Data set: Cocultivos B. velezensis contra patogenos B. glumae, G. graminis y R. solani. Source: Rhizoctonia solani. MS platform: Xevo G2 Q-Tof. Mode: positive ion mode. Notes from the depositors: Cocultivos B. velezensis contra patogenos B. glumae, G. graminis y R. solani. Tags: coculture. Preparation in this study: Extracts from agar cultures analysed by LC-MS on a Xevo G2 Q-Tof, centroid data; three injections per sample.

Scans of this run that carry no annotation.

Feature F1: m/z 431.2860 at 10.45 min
120.983	12
149.028	74
186.138	9
252.070	10
267.093	9
286.037	11
287.170	35
300.051	12
302.061	23
431.286	100

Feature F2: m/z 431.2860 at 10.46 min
79.053	13
138.992	14
149.016	13
149.029	52
200.031	9
266.083	11
273.204	9
286.030	16
287.171	25
431.287	100

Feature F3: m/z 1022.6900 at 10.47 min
86.100	48
199.187	58
227.181	69
229.119	48
328.195	45
338.238	100
342.212	55
356.252	100
451.329	52
469.338	76

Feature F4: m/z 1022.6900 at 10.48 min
86.102	36
328.190	68
338.237	100
339.249	43
342.209	42
356.247	63
441.275	55
469.333	63
582.421	53
685.478	43

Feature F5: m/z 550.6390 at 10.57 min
296.331	1
298.355	17
299.358	5
550.641	100

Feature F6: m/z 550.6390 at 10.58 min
93.070	1
298.352	14
299.357	3
304.902	1
550.640	100

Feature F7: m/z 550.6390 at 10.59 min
296.340	1
298.355	13
299.356	4
550.639	100

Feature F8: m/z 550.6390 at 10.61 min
77.010	1
192.133	1
296.340	1
297.344	1
298.354	17
299.355	2
550.639	100

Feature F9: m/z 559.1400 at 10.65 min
174.131	21
199.144	11
214.164	19
215.170	8
357.237	8
371.251	7
372.262	5
387.285	100
388.287	19
559.141	76

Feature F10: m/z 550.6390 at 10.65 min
174.136	1
207.040	1
268.984	1
281.059	1
296.335	1
298.353	17
299.358	2
305.021	1
341.729	1
550.638	100

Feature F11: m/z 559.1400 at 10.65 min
174.131	20
175.129	5
199.142	6
214.164	27
357.238	5
371.256	5
372.258	7
387.285	85
388.290	15
559.141	100

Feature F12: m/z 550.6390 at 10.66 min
207.036	2
223.072	1
267.007	2
281.060	1
298.355	15
299.360	2
550.639	100
